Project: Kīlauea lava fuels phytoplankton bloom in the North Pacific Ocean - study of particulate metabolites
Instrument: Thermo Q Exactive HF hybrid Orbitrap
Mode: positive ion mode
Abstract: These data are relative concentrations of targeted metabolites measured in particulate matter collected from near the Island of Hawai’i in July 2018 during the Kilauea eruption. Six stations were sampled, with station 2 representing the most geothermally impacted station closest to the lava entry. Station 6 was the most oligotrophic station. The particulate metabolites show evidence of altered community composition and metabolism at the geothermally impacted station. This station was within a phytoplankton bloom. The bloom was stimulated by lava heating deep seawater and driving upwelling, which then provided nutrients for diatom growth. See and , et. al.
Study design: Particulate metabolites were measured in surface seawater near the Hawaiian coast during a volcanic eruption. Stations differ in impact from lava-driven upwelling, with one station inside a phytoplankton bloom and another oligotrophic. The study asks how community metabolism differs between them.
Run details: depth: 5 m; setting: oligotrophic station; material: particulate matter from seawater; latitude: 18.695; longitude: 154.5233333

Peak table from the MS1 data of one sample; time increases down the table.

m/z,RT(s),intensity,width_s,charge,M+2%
143.0036,31,5.2e5,1,-,-
141.0509,31,5.2e5,1,-,-
164.0668,31,3.9e5,1,-,-
109.0763,31,2.9e5,3,-,-
112.0872,31,1.8e5,3,-,-
146.9613,32,3.5e5,3,-,-
151.9374,32,3.1e5,3,-,-
213.9829,32,2.6e5,4,-,-
138.9953,32,2.5e5,3,-,-
170.9609,32,2.2e5,3,-,-
95.0186,32,1.8e5,2,-,-
169.9976,32,1.7e5,3,-,-
123.9645,32,1.6e5,3,-,-
354.0331,32,1.4e5,3,-,-
166.9431,32,1.3e5,3,-,-
126.9556,32,1.2e5,3,-,-
163.9402,32,1.0e5,1,-,-
215.9799,32,1.0e5,3,-,-
191.9561,32,9.5e4,3,-,-
184.9609,32,9.0e4,3,-,-
101.0713,32,8.7e4,4,-,-
102.1281,32,8.6e4,3,-,-
125.9612,32,8.1e4,3,-,-
207.9251,32,7.5e4,3,-,-
214.9875,32,6.9e4,3,-,-
108.5178,32,6.6e4,3,-,-
284.8339,32,6.4e4,3,-,-
278.8904,32,6.2e4,3,-,-
125.0823,32,6.2e4,4,-,-
104.0090,32,5.9e4,3,-,-
293.8549,32,5.3e4,3,-,-
166.9831,32,5.0e4,3,-,-
127.0867,32,4.5e4,4,-,-
108.9586,32,4.3e4,3,-,-
284.8536,32,4.3e4,3,-,-
128.0820,32,4.2e4,3,-,-
209.9221,32,3.9e4,3,-,-
165.9829,32,4.3e5,3,-,-
189.9590,32,3.5e5,3,-,-
111.9847,32,2.8e5,3,-,-
227.9827,32,2.4e5,3,-,-
178.1226,32,1.4e5,3,-,-
196.0168,32,9.7e4,3,-,-
133.9681,32,9.1e4,3,-,-
217.9538,32,6.7e4,3,-,-
127.9668,32,6.0e4,3,-,-
106.0421,32,5.9e4,4,-,-
129.9513,32,5.8e4,2,-,-
167.9820,32,5.7e4,3,-,-
229.0031,32,5.0e4,3,-,-
181.0283,32,3.4e4,2,-,-
122.0194,32,5.0e5,3,-,-
96.0029,32,4.2e5,3,-,-
97.0289,32,3.0e5,4,-,-
174.9765,32,6.9e4,3,-,-
164.0298,32,6.3e4,2,-,-
160.9869,32,5.6e4,3,-,-
153.9559,32,3.3e4,2,-,-
150.0141,33,4.9e5,3,-,-
231.1162,33,2.1e5,3,-,-
188.5634,33,6.5e4,3,-,-
168.9605,33,3.9e4,2,-,-
108.0447,33,3.8e5,4,1,-
130.0863,33,1.7e5,4,-,-
195.1210,33,1.1e5,3,-,-
222.1125,33,7.3e4,3,-,-
121.1014,33,5.5e4,2,-,-
101.0601,33,3.9e5,4,-,-
156.9840,33,2.8e5,3,-,-
339.0686,33,9.5e4,3,-,-
111.0443,33,9.4e4,4,-,-
198.0106,33,8.7e4,3,-,-
174.9945,33,8.2e4,2,-,-
216.0542,33,6.0e4,2,-,-
92.5228,33,5.3e4,3,-,-
112.0760,33,5.2e4,4,-,-
114.0552,33,4.3e4,3,-,-
117.5495,33,3.8e4,2,-,-
231.0189,33,3.3e4,2,-,-
115.0756,34,6.1e5,4,1,-
129.0911,34,3.9e5,3,1,-
97.0652,34,3.5e5,4,-,-
113.0600,34,2.5e5,3,-,-
260.9537,34,1.7e5,2,-,-
95.0860,34,1.7e5,3,-,-
99.0445,34,1.5e5,3,-,-
125.0598,34,1.2e5,3,-,-
139.0753,34,1.1e5,3,-,-
237.9377,34,1.0e5,3,-,-
116.1072,34,8.8e4,3,-,-
109.0651,34,8.2e4,2,-,-
259.1475,34,7.7e4,3,-,-
226.0531,34,6.7e4,3,-,-
155.1066,34,6.2e4,3,-,-
137.0597,34,5.6e4,2,-,-
184.0426,34,5.2e4,3,-,-
233.9666,34,4.9e4,3,-,-
199.1692,34,4.1e4,4,-,-
163.1328,34,3.7e4,2,-,-
107.0495,34,3.6e4,2,-,-
